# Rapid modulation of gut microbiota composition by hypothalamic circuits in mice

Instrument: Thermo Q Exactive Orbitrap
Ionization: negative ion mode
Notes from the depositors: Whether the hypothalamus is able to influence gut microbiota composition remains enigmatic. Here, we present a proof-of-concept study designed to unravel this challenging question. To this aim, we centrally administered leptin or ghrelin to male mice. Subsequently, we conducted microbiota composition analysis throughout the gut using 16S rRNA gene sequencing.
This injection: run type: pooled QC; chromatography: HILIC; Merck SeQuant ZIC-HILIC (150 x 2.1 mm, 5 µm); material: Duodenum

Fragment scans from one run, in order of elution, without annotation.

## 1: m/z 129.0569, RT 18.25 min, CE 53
strong (>30%): 84.9437
medium (5-30%): 72.2467 54.1598

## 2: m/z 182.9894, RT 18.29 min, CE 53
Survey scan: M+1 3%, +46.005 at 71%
strong (>30%): 68.9959
medium (5-30%): 112.9871

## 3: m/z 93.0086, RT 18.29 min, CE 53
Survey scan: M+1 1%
strong (>30%): 67.3511 72.6872 59.3983 60.4098

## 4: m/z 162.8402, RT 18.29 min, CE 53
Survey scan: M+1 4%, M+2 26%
strong (>30%): 162.8402 61.9884
medium (5-30%): 91.9890 118.9942

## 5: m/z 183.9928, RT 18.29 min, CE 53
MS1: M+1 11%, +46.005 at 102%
strong (>30%): 68.9958 69.9992 113.9905
medium (5-30%): 112.9869 91.9936 68.9360 60.9290

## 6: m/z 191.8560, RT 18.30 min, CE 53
strong (>30%): 61.9882 145.8635 163.8745
medium (5-30%): 86.5145 106.5785 60.2097 52.1225 56.7002

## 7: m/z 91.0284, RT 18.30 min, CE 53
strong (>30%): 86.7048 73.0441 54.2499

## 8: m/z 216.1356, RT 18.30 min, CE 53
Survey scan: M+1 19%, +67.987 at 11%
strong (>30%): 91.9901 61.9885 179.8015 145.9069 75.9525

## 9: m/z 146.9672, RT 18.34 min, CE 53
strong (>30%): 61.9883

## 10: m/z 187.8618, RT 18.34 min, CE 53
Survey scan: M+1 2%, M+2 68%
strong (>30%): 61.9884 141.8694 159.8800
medium (5-30%): 187.8621
weak (<5%): 91.9917 147.1494 112.0400

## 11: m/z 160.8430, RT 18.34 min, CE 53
strong (>30%): 160.8431
medium (5-30%): 125.9391 57.9436 59.0454

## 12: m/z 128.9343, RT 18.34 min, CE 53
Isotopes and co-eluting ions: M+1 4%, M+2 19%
strong (>30%): 84.9437
medium (5-30%): 96.2985 89.0030 68.8617 96.0097 80.4041 58.6271

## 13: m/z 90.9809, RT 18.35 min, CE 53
strong (>30%): 88.3577 86.9498

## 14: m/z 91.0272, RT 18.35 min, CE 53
strong (>30%): 50.2500 63.1460 54.9321

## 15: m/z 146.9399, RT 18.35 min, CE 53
strong (>30%): 61.9884

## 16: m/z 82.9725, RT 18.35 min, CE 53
strong (>30%): 78.8173 79.8068 80.3422 53.5993

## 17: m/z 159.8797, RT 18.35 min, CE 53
strong (>30%): 61.9883
medium (5-30%): 141.8693 159.8802 153.8443 139.8856

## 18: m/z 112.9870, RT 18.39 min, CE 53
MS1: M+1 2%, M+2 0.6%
strong (>30%): 68.9958
weak (<5%): 112.9872

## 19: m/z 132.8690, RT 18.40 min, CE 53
strong (>30%): 132.8692 68.9958 71.0140 115.0051
medium (5-30%): 89.0253 78.0979 116.0159

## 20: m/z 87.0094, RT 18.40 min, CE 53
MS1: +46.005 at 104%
strong (>30%): 87.0093 78.9381 79.9764 77.4314 70.6318 52.2391

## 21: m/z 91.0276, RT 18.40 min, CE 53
strong (>30%): 83.0943 70.2584 72.2662 51.1350 59.8020

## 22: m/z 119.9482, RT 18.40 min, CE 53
strong (>30%): 61.9884
medium (5-30%): 91.9898 110.7406
weak (<5%): 112.0622

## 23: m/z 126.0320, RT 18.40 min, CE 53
strong (>30%): 126.0322 90.2617 63.2143 83.5960 70.5604 64.0310 51.5786

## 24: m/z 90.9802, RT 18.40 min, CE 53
strong (>30%): 66.4254 82.2335

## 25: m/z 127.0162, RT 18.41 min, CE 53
strong (>30%): 82.9465
medium (5-30%): 59.7755
weak (<5%): 62.3118 119.6035 80.8547 62.6384 58.1705

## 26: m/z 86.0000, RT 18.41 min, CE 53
strong (>30%): 86.0002
medium (5-30%): 68.6866 67.5698 54.0431 52.9366

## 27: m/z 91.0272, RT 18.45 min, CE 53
strong (>30%): 55.8132 71.2679 63.2046

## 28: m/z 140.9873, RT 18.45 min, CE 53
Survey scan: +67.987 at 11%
strong (>30%): 118.3697 55.1927

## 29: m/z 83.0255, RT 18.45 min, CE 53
strong (>30%): 83.0257
medium (5-30%): 59.9233 64.4541 62.3337 52.1858

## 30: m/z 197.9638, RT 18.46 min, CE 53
strong (>30%): 61.9883
medium (5-30%): 68.9958 91.9932 150.0615

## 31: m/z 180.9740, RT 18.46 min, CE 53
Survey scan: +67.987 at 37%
strong (>30%): 92.9210 91.9886 58.4547 101.6434 125.8281

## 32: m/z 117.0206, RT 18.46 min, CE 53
strong (>30%): 73.0298 91.9927 117.0206
medium (5-30%): 61.9898

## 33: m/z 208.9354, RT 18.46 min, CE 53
strong (>30%): 68.9959 91.9903 174.7274 120.5546 116.9278 126.2847 81.4092 85.1266 120.7682 98.8494 73.8189 58.7495 53.4125 61.4461

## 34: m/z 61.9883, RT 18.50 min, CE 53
strong (>30%): 61.9883

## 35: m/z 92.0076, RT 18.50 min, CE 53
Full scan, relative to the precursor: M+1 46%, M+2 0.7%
strong (>30%): 86.6953 51.6232 75.4947 70.4925 70.0016 54.3213 75.5492 61.7938 50.8144 55.5404

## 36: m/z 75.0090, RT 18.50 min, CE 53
strong (>30%): 75.0090
medium (5-30%): 50.4457

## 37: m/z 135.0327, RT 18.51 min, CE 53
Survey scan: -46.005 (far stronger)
strong (>30%): 92.0262 135.0324 89.0255 65.0147
medium (5-30%): 66.0100 96.8654 72.8746 75.9124

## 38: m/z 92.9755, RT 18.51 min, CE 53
strong (>30%): 88.6369 66.1239

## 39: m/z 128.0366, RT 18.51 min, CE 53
strong (>30%): 128.0367 103.5563 83.9500 107.7204 64.5756

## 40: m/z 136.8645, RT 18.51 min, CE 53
strong (>30%): 136.8641 93.0355
medium (5-30%): 54.0021 90.9309
